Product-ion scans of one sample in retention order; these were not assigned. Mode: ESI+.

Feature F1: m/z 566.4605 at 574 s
83.087(44)
97.102(74)
111.120(62)
112.118(67)
149.131(61)
151.004(54)
155.175(44)
159.122(75)
160.120(66)
167.110(65)
169.024(68)
196.098(68)
203.128(55)
217.112(58)
235.132(89)
262.241(49)
264.261(68)
273.149(77)
273.177(62)
276.263(91)
281.240(50)
302.127(65)
309.274(62)
310.115(43)
310.300(48)
311.291(1000)
312.295(146)
335.224(59)
343.315(45)
358.201(46)
398.335(67)
400.303(67)

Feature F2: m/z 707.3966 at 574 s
117.088(12)
162.125(10)
169.123(12)
184.072(44)
185.079(15)
215.165(19)
233.172(11)
267.012(15)
295.009(44)
296.016(22)
313.018(26)
313.272(15)
314.036(12)
322.242(10)
333.037(21)
365.136(23)
370.088(13)
476.227(13)
505.268(12)
505.319(12)
533.267(14)
566.557(21)
577.257(52)
578.271(21)
595.282(14)
596.274(10)
605.330(13)
621.418(10)
633.336(12)
651.330(110)
652.344(40)
679.455(15)
704.539(22)
705.366(17)
705.458(21)
707.396(1000)

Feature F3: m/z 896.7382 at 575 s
149.061(53)
177.108(128)
227.233(73)
239.021(74)
247.152(57)
265.169(54)
267.199(52)
283.263(1000)
284.276(98)
309.281(95)
327.124(124)
327.296(51)
337.162(52)
361.057(55)
367.209(59)
415.350(64)
425.375(59)
439.270(50)
444.242(73)
475.124(54)
519.181(52)
553.430(54)
579.466(76)
583.427(65)
599.412(53)
626.442(57)
695.605(52)
740.612(59)
879.656(50)
881.553(56)
893.502(51)
893.558(54)
893.667(93)
893.810(65)
894.683(81)
896.743(251)

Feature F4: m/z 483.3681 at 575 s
151.074(64)
153.088(86)
215.142(49)
223.163(49)
312.304(44)
422.299(47)
455.896(54)
462.347(57)
467.309(47)
480.350(74)
481.366(201)
483.370(1000)

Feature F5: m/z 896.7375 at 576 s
89.063(64)
157.118(68)
161.115(60)
163.078(63)
172.062(89)
183.214(60)
193.148(56)
207.090(54)
283.263(1000)
284.263(192)
287.112(72)
313.203(55)
335.209(57)
349.059(63)
365.160(58)
366.136(57)
385.271(91)
416.334(59)
425.209(91)
425.249(56)
467.720(70)
469.373(54)
487.069(68)
489.228(53)
506.405(68)
566.381(58)
570.400(56)
574.273(60)
585.797(70)
838.070(58)
893.641(112)
894.488(64)
894.589(76)
894.683(63)
894.727(83)
896.740(350)

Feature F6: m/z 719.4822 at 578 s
101.060(577)
145.012(329)
184.075(960)
197.111(505)
211.019(300)
213.177(297)
239.238(319)
255.014(342)
264.995(547)
265.071(433)
287.030(342)
291.233(307)
293.061(507)
295.082(295)
321.052(384)
323.146(334)
329.013(666)
333.034(498)
337.104(639)
339.150(329)
367.060(332)
367.134(810)
395.126(564)
423.195(983)
445.161(295)
469.209(619)
525.265(547)
531.371(443)
593.251(488)
611.269(300)
621.309(391)
667.324(1000)
701.507(441)
715.553(371)
717.415(314)
717.473(324)

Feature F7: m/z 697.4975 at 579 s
87.046(59)
115.077(43)
133.083(47)
151.158(46)
157.124(43)
169.129(46)
175.133(159)
177.111(146)
233.174(104)
237.007(54)
239.234(54)
253.192(44)
271.186(47)
307.182(43)
313.020(67)
321.277(45)
337.101(55)
337.276(117)
395.131(47)
399.242(53)
415.247(57)
425.150(77)
425.306(69)
445.279(50)
466.301(55)
530.378(43)
533.368(45)
545.462(46)
657.475(58)
661.518(50)
679.458(59)
694.459(57)
695.396(1000)
695.534(60)
695.593(54)
697.497(77)

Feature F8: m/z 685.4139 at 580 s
135.116(80)
179.034(87)
195.027(99)
199.026(74)
207.027(82)
219.061(68)
221.000(65)
223.020(325)
224.026(90)
225.042(91)
227.113(66)
249.003(250)
251.017(198)
267.013(234)
280.263(104)
280.993(152)
295.006(474)
296.007(99)
297.022(1000)
298.027(120)
299.009(70)
313.017(292)
314.990(70)
315.032(825)
325.191(78)
331.196(66)
341.210(92)
348.195(74)
365.254(68)
371.092(167)
375.202(83)
379.333(86)
409.339(81)
427.164(87)
682.485(75)
683.498(119)

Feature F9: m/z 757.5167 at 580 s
109.103(85)
115.077(175)
117.089(89)
133.084(134)
175.131(148)
184.073(1000)
233.173(161)
277.228(78)
294.257(76)
295.238(83)
313.196(83)
315.284(79)
331.210(75)
337.100(118)
395.365(75)
397.385(137)
418.292(89)
503.326(103)
505.338(106)
545.362(108)
546.367(94)
546.490(102)
558.492(78)
560.505(237)
576.485(174)
577.492(174)
695.458(147)
698.491(89)
738.500(122)
738.563(117)
739.541(80)
753.514(154)
754.536(190)
754.580(165)
755.022(107)
755.550(494)

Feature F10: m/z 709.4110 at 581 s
184.074(13)
297.025(18)
298.026(8)
315.032(21)
316.047(9)
333.035(8)
365.133(20)
505.275(9)
521.197(11)
577.260(24)
578.270(8)
579.273(45)
580.275(10)
597.285(12)
607.341(9)
633.328(14)
635.341(13)
651.335(50)
652.333(15)
653.348(84)
654.348(28)
706.480(9)
706.813(14)
707.149(10)
707.396(361)
707.526(9)
709.411(1000)

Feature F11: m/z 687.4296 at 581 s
107.086(41)
191.103(58)
207.028(53)
211.023(49)
223.024(73)
224.019(50)
225.037(333)
227.017(46)
229.030(44)
249.000(79)
251.017(169)
252.020(55)
255.013(72)
267.000(44)
269.027(117)
295.006(151)
297.024(1000)
298.026(158)
299.029(51)
301.020(67)
309.254(48)
313.016(57)
315.031(783)
316.034(164)
333.042(54)
357.074(47)
371.091(149)
372.096(67)
374.117(42)
413.141(52)
427.162(62)
433.204(48)
483.229(48)
685.467(74)
685.507(58)
687.429(196)

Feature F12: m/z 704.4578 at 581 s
175.134(35)
179.033(47)
184.075(84)
207.029(46)
223.019(75)
225.037(151)
233.173(42)
249.002(123)
251.015(133)
267.012(85)
269.028(62)
295.009(291)
297.023(1000)
298.026(164)
313.018(284)
315.034(789)
316.037(112)
323.076(48)
333.044(48)
339.288(35)
353.086(51)
365.132(53)
369.080(72)
371.093(257)
372.095(58)
379.135(49)
409.271(31)
427.154(124)
428.158(32)
505.335(67)
577.256(68)
621.424(40)
651.341(91)
679.458(40)
701.453(77)
702.456(46)

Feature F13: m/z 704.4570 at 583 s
117.089(37)
175.134(28)
184.071(50)
207.026(38)
223.025(43)
225.037(105)
239.014(32)
249.003(99)
251.020(89)
267.010(103)
269.033(53)
295.008(174)
297.023(1000)
298.024(111)
313.020(94)
315.033(779)
316.037(134)
323.076(42)
333.045(78)
339.284(31)
353.081(38)
365.131(30)
369.082(50)
371.095(235)
372.096(56)
389.245(30)
427.156(114)
428.161(43)
483.222(28)
505.337(32)
577.270(35)
621.418(37)
651.330(122)
701.448(48)
701.503(30)
702.437(32)

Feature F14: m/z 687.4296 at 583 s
93.074(47)
175.135(61)
179.030(83)
189.111(67)
193.013(44)
207.026(109)
207.138(55)
211.025(111)
221.139(52)
223.023(143)
225.039(225)
239.017(73)
249.005(84)
251.018(183)
267.009(89)
267.081(52)
269.026(148)
279.015(94)
283.010(49)
295.011(99)
297.022(1000)
298.025(222)
299.031(98)
301.016(78)
313.019(63)
315.032(779)
316.037(150)
333.047(60)
334.058(69)
357.084(63)
371.099(251)
387.243(62)
397.145(49)
501.359(50)
685.495(49)
687.428(182)

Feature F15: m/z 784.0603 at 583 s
115.074(219)
117.090(737)
157.121(242)
159.136(218)
175.131(963)
184.071(831)
186.117(111)
193.139(148)
215.139(192)
233.176(1000)
234.173(218)
244.163(151)
255.149(178)
273.185(150)
291.217(444)
293.201(130)
331.202(135)
349.253(226)
389.249(233)
393.305(140)
425.308(165)
426.308(128)
447.297(480)
483.377(117)
498.384(120)
505.350(217)
563.376(286)
616.466(136)
621.417(301)
680.461(148)
737.524(234)
738.513(164)
780.457(135)
780.558(115)
781.558(218)
784.056(224)

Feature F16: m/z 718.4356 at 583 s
184.072(152)
235.024(52)
237.004(170)
239.092(443)
240.092(120)
255.009(110)
264.998(59)
267.086(287)
282.035(65)
292.988(78)
293.063(264)
295.152(385)
311.001(220)
311.074(89)
312.078(65)
321.056(73)
321.132(51)
323.148(503)
349.124(79)
367.071(68)
367.138(315)
368.141(66)
395.132(80)
397.221(229)
423.201(1000)
423.278(67)
424.201(139)
425.218(53)
451.196(106)
497.271(163)
498.272(57)
525.270(148)
526.276(89)
715.468(107)
715.545(71)
716.528(64)

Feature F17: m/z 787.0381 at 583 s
117.091(119)
118.092(69)
157.126(155)
175.134(176)
184.072(1000)
186.124(184)
215.142(132)
233.175(196)
244.164(244)
273.180(104)
291.214(100)
302.206(81)
309.272(74)
331.215(72)
389.254(169)
390.247(62)
393.299(157)
394.299(77)
414.268(97)
445.261(75)
447.295(206)
505.334(136)
506.336(63)
563.375(154)
606.549(76)
621.420(103)
679.455(107)
680.465(84)
737.498(85)
738.516(97)
784.057(128)
784.455(97)
784.568(311)
785.065(166)
785.536(110)
787.038(988)

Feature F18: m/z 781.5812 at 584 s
115.075(179)
117.090(840)
157.121(527)
175.132(1000)
186.123(304)
195.152(223)
197.113(187)
206.138(177)
215.146(227)
233.172(814)
244.170(293)
255.151(205)
273.188(342)
291.215(468)
302.207(213)
320.236(169)
349.255(314)
367.273(186)
389.252(290)
393.295(943)
407.299(193)
409.302(191)
413.262(390)
442.340(199)
445.278(161)
447.292(189)
465.341(234)
505.335(558)
506.337(243)
558.415(307)
563.368(219)
621.409(407)
679.461(290)
737.498(237)
779.450(780)
779.529(167)

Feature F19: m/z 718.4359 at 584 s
177.113(108)
237.004(131)
239.092(491)
240.094(145)
255.009(162)
264.993(94)
267.085(190)
281.032(86)
283.009(226)
293.064(202)
295.079(90)
295.151(220)
296.156(102)
311.004(145)
311.070(418)
312.003(94)
323.148(458)
325.193(226)
329.011(141)
333.037(244)
339.077(178)
349.127(107)
367.066(108)
367.139(449)
368.140(111)
393.302(93)
395.159(108)
397.230(161)
413.255(83)
423.201(1000)
424.211(119)
469.208(119)
497.271(438)
498.276(112)
525.271(180)
716.495(101)

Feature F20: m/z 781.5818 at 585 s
115.077(240)
117.090(817)
157.123(335)
159.137(127)
175.132(872)
186.121(337)
204.156(212)
215.146(228)
233.173(1000)
244.167(225)
251.183(134)
270.708(189)
271.214(113)
273.188(167)
291.213(231)
309.226(141)
331.227(137)
349.258(305)
389.256(186)
393.304(140)
407.300(233)
425.315(131)
445.275(140)
447.289(301)
465.338(202)
483.345(173)
500.383(129)
505.331(373)
523.387(146)
541.400(151)
563.374(419)
621.410(192)
622.418(121)
679.465(162)
680.462(125)
779.452(833)

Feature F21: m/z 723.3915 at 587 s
120.963(10)
149.078(9)
149.094(12)
237.000(18)
240.089(13)
247.239(9)
283.256(10)
323.146(15)
337.102(24)
395.208(9)
423.196(9)
424.208(9)
425.205(10)
453.151(10)
465.371(11)
498.271(11)
509.203(10)
521.275(22)
529.399(9)
537.199(18)
553.169(10)
555.201(24)
593.253(18)
594.255(11)
611.273(54)
612.264(13)
621.318(10)
667.329(212)
668.337(57)
669.333(32)
679.443(13)
721.408(20)
721.481(19)
721.521(21)
721.573(10)
723.390(1000)

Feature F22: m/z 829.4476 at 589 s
139.127(93)
180.993(64)
184.079(60)
227.127(82)
258.283(76)
271.127(74)
279.232(96)
309.276(110)
311.258(78)
315.107(136)
362.023(72)
365.140(73)
371.030(59)
399.298(88)
407.204(84)
415.358(63)
418.270(60)
435.381(61)
438.028(67)
467.262(63)
483.349(79)
487.166(82)
488.297(60)
489.361(148)
552.315(77)
648.554(107)
650.599(85)
681.507(65)
755.385(93)
785.550(72)
796.520(102)
826.592(76)
826.625(85)
827.523(71)
827.614(235)
829.449(1000)

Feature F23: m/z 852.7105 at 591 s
85.096(64)
89.059(47)
124.092(45)
127.148(60)
133.084(98)
177.109(45)
182.198(41)
183.210(71)
221.138(51)
225.184(44)
227.236(41)
248.947(41)
275.198(57)
283.261(1000)
284.262(218)
293.209(42)
309.270(61)
317.211(56)
327.301(68)
336.215(41)
360.314(52)
374.249(42)
393.702(47)
415.337(97)
461.340(41)
468.872(52)
507.352(70)
524.377(41)
563.379(46)
591.316(44)
682.423(45)
783.563(56)
849.701(67)
850.624(41)
850.708(51)
852.710(227)

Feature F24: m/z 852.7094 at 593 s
111.117(40)
117.091(86)
123.119(44)
147.126(39)
153.128(39)
163.145(37)
177.112(44)
177.161(53)
195.148(44)
213.103(42)
227.126(54)
229.243(40)
249.062(38)
253.177(47)
254.141(49)
283.261(1000)
283.331(57)
284.271(111)
291.236(39)
327.220(47)
352.275(40)
387.256(38)
487.393(37)
491.372(69)
519.361(38)
543.407(37)
552.367(42)
639.396(40)
645.455(55)
657.639(42)
849.459(57)
849.535(43)
849.589(37)
849.667(77)
850.675(71)
852.705(327)

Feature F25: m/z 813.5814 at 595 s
117.094(314)
171.137(316)
175.130(540)
177.119(409)
184.071(643)
186.125(378)
204.154(276)
233.177(550)
244.166(474)
283.274(222)
284.262(307)
290.722(333)
291.216(371)
293.225(233)
299.734(314)
303.222(222)
331.203(235)
367.269(295)
371.237(269)
387.807(247)
447.320(236)
487.325(295)
499.367(229)
505.333(324)
506.330(283)
563.380(317)
621.342(233)
732.546(217)
795.538(221)
809.567(257)
809.680(443)
810.599(493)
810.685(319)
811.527(436)
811.604(507)
813.583(1000)

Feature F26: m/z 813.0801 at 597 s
115.072(188)
117.091(757)
157.121(329)
173.113(185)
175.131(674)
177.115(172)
186.125(378)
206.138(196)
233.174(1000)
244.167(363)
283.261(182)
291.218(564)
331.229(161)
349.256(186)
389.248(494)
409.074(295)
429.279(174)
447.303(184)
465.345(208)
500.380(167)
505.337(358)
539.217(188)
541.391(183)
563.372(265)
564.381(199)
595.269(194)
621.421(299)
674.504(175)
679.455(265)
680.472(169)
737.493(231)
802.096(186)
809.566(238)
809.675(245)
810.617(382)
813.081(320)

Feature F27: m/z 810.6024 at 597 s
115.073(114)
117.090(770)
157.121(226)
175.133(705)
176.135(210)
183.105(111)
184.072(210)
192.160(137)
233.173(759)
234.175(164)
244.167(145)
283.172(161)
283.262(1000)
284.264(179)
291.218(349)
308.245(107)
309.231(165)
327.282(120)
349.253(110)
357.767(108)
367.267(117)
389.245(146)
407.296(145)
447.291(251)
505.333(281)
523.380(124)
563.378(139)
564.388(118)
621.424(124)
679.451(227)
732.540(182)
737.510(179)
802.595(119)
808.574(350)
808.687(906)
810.593(354)

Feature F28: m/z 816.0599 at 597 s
115.074(192)
117.090(271)
157.129(137)
175.134(416)
183.210(113)
184.076(143)
186.122(316)
206.138(127)
215.158(211)
233.174(255)
244.163(135)
291.216(326)
292.219(151)
315.286(116)
331.216(176)
353.009(207)
389.250(215)
409.076(324)
447.286(332)
448.289(156)
483.146(141)
503.309(119)
505.336(202)
506.336(124)
539.219(287)
561.355(111)
563.368(179)
595.279(278)
621.414(181)
725.410(145)
737.489(113)
739.510(114)
813.073(171)
813.591(713)
813.644(617)
816.056(1000)

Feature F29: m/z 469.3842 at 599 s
153.127(57)
156.087(35)
168.110(26)
189.093(56)
189.124(33)
301.182(29)
311.251(49)
425.194(29)
425.331(44)
456.316(37)
467.349(40)
469.388(1000)

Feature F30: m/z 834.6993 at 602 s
125.095(52)
163.072(40)
184.073(92)
271.262(50)
276.194(45)
283.178(48)
283.263(47)
291.263(52)
305.064(44)
309.276(1000)
309.322(42)
309.365(52)
310.279(167)
311.201(40)
321.174(45)
323.005(57)
336.176(44)
353.305(81)
363.204(45)
369.011(83)
395.362(41)
404.239(40)
407.145(43)
408.335(44)
425.068(58)
481.138(70)
491.363(39)
547.399(40)
553.434(43)
639.343(53)
735.377(50)
771.536(47)
831.606(56)
831.656(49)
832.549(47)
834.701(131)

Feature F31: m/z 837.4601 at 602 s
133.089(60)
149.135(54)
158.087(55)
163.104(51)
177.118(67)
191.149(64)
199.147(61)
209.195(49)
212.129(59)
215.149(90)
246.227(61)
247.229(59)
284.268(56)
309.275(832)
310.279(295)
311.289(165)
353.318(91)
445.311(51)
447.319(55)
455.266(56)
491.371(53)
521.375(67)
522.408(61)
652.528(48)
661.538(52)
767.596(53)
770.537(59)
833.597(129)
834.440(90)
834.597(106)
834.708(198)
835.473(119)
835.586(139)
835.647(62)
835.711(185)
837.459(1000)

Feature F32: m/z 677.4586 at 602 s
103.075(62)
109.100(86)
133.090(62)
157.107(56)
163.065(78)
178.100(59)
197.152(50)
199.160(109)
203.139(86)
210.102(59)
211.097(75)
213.123(59)
227.174(50)
245.151(51)
283.270(77)
337.105(476)
338.106(176)
343.248(52)
357.201(55)
365.133(1000)
366.147(168)
372.192(51)
411.277(54)
416.198(54)
445.364(53)
467.375(100)
489.361(85)
489.806(63)
492.337(86)
533.370(60)
673.573(54)
674.503(116)
674.652(60)
675.457(96)
675.495(85)
677.465(696)

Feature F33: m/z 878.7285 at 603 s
120.052(62)
125.136(77)
147.117(86)
183.206(150)
190.120(81)
252.873(54)
281.190(58)
283.173(125)
309.243(79)
309.279(1000)
310.280(321)
312.295(58)
315.285(123)
326.827(54)
343.105(56)
425.234(55)
456.327(61)
477.540(62)
493.179(55)
533.378(149)
534.373(69)
535.403(105)
554.389(61)
566.326(60)
567.429(71)
569.399(64)
677.051(66)
709.492(70)
737.617(87)
812.523(55)
812.677(60)
823.585(55)
875.586(113)
875.666(81)
876.683(72)
878.721(260)

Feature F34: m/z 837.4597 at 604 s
83.101(49)
111.121(45)
128.079(47)
163.074(98)
165.126(46)
177.129(45)
188.131(45)
207.136(47)
221.142(79)
226.951(48)
271.260(48)
277.175(61)
309.178(46)
309.278(1000)
310.277(143)
311.289(93)
312.144(50)
335.290(54)
337.204(46)
365.124(46)
422.970(53)
441.353(49)
527.307(60)
539.371(48)
550.379(46)
651.538(49)
654.546(55)
772.554(45)
802.508(51)
833.577(58)
834.468(93)
834.700(180)
835.469(154)
835.624(161)
835.699(119)
837.464(637)

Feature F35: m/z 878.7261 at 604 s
91.059(47)
96.092(55)
109.100(44)
115.077(49)
133.088(115)
139.070(43)
157.131(42)
158.968(45)
189.145(49)
243.149(78)
308.223(45)
309.191(41)
309.279(1000)
310.280(134)
315.293(75)
337.101(44)
353.299(88)
385.230(43)
424.298(57)
436.321(45)
441.299(46)
447.316(42)
465.349(87)
495.149(44)
535.393(46)
565.434(50)
678.581(42)
697.648(51)
699.974(48)
737.566(52)
841.678(45)
874.685(61)
875.604(44)
875.704(45)
876.678(46)
878.730(249)

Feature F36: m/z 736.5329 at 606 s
93.069(84)
95.078(107)
101.059(82)
111.107(131)
150.098(95)
173.130(120)
174.062(86)
183.120(88)
184.073(408)
185.120(100)
187.147(83)
190.163(98)
203.048(104)
207.135(120)
207.169(164)
221.133(86)
240.185(130)
275.209(129)
277.211(128)
283.285(83)
291.196(88)
327.234(82)
339.324(82)
345.243(89)
356.202(85)
421.352(82)
423.324(126)
465.366(148)
530.389(98)
537.497(100)
549.462(85)
554.512(130)
733.479(106)
733.602(242)
734.517(111)
736.533(1000)

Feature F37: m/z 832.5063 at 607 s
146.981(72)
251.086(49)
279.084(131)
309.279(1000)
310.281(212)
322.025(65)
322.999(49)
323.076(73)
335.146(100)
341.012(121)
349.016(67)
351.070(46)
359.023(64)
365.132(107)
369.072(51)
407.137(77)
415.081(89)
423.087(53)
425.143(70)
436.196(54)
437.216(99)
481.206(184)
489.390(50)
509.199(65)
509.270(49)
537.269(546)
538.268(130)
539.276(53)
563.291(91)
611.341(50)
639.337(360)
640.338(91)
667.318(47)
829.577(71)
829.616(101)
830.572(52)

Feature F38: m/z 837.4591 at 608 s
109.101(14)
127.113(14)
133.086(21)
162.066(13)
177.112(34)
183.209(18)
265.207(20)
284.263(13)
291.232(20)
309.277(312)
310.282(92)
311.297(14)
323.020(13)
336.171(13)
407.126(13)
491.377(19)
497.346(13)
507.362(20)
527.353(19)
538.277(14)
641.342(18)
667.317(15)
751.470(16)
752.036(14)
781.409(59)
782.397(33)
795.573(14)
821.587(17)
833.463(21)
834.465(27)
834.565(23)
834.682(50)
835.479(195)
835.587(35)
835.696(27)
837.460(1000)

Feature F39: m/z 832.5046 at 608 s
184.073(62)
197.049(66)
309.275(1000)
310.288(47)
311.294(73)
321.019(125)
335.139(54)
342.020(51)
351.066(88)
353.151(50)
366.135(50)
367.024(66)
369.003(48)
377.082(134)
379.135(164)
381.158(48)
410.223(58)
435.200(122)
441.368(56)
481.201(210)
483.214(54)
489.399(47)
509.201(50)
537.269(531)
538.270(80)
547.374(46)
549.430(54)
609.286(49)
611.343(59)
612.354(54)
639.335(291)
640.345(166)
713.416(54)
781.412(47)
829.636(77)
830.631(112)

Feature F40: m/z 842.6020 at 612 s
117.089(686)
133.098(178)
157.119(291)
175.132(618)
215.165(418)
233.175(771)
251.183(276)
273.189(206)
291.212(250)
302.203(288)
309.225(294)
331.205(316)
365.133(288)
389.245(301)
389.274(207)
407.303(198)
418.292(244)
429.280(181)
443.349(221)
444.841(243)
447.294(328)
505.332(329)
507.337(171)
564.372(214)
621.410(210)
674.512(183)
679.471(237)
838.468(283)
839.465(381)
839.516(291)
839.655(1000)
840.132(175)
840.450(175)
840.569(340)
840.651(702)
842.601(828)

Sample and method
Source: Homo sapiens
Acquired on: maXis
Study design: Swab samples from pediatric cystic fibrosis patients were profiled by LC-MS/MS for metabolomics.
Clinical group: pediatric cystic fibrosis
Method: maXis LC-MS/MS
Title: Pediatric CF samples
MassIVE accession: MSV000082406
